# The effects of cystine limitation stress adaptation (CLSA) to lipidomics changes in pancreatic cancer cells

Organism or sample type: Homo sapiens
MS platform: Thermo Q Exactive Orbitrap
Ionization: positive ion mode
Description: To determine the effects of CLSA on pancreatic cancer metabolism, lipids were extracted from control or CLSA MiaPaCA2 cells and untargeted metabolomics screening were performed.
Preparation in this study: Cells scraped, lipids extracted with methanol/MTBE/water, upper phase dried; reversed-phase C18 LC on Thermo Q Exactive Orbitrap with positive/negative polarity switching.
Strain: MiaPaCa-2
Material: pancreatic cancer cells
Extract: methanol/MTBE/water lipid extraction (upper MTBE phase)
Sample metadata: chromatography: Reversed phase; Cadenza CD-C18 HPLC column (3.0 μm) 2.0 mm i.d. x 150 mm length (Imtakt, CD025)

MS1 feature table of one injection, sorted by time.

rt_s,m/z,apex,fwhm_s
1825,234.2216,5.9e5,25
1828,1157.1147,1.1e6,7
1828,180.1747,5.6e5,36
1828,168.1577,4.3e5,29
1830,976.9633,4.0e6,10
1830,1061.0580,3.0e6,7
1830,1073.0181,1.9e6,12
1830,180.1383,1.9e6,187
1830,1047.0435,1.5e6,10
1830,199.1806,7.4e5,122
1830,418.2438,3.5e5,22
1833,992.9562,4.2e6,10
1833,1077.0513,3.6e6,12
1833,1064.0378,9.6e5,20
1833,890.8164,7.1e5,68
1833,182.1541,5.0e5,89
1833,254.2591,4.1e5,7
1833,464.2856,3.9e5,11
1835,878.8679,3.4e6,11
1835,450.3579,1.6e6,131
1835,848.7699,1.4e6,114
1835,902.8164,1.4e6,107
1835,892.8319,8.5e5,80
1835,972.8942,8.1e5,59
1835,900.7999,5.6e5,35
1835,825.7730,5.2e5,38
1838,754.7435,4.9e6,10
1838,838.8373,3.7e6,10
1838,1047.0020,1.8e6,10
1838,932.8634,1.8e6,109
1838,824.8210,1.5e6,11
1838,1131.0984,1.2e6,10
1838,159.1938,1.2e6,161
1838,918.8477,1.1e6,120
1838,958.8789,1.1e6,113
1838,478.3893,1.0e6,88
1838,963.9126,8.4e5,49
1838,948.8907,8.0e5,74
1838,822.7545,7.8e5,56
1838,752.7278,4.2e5,20
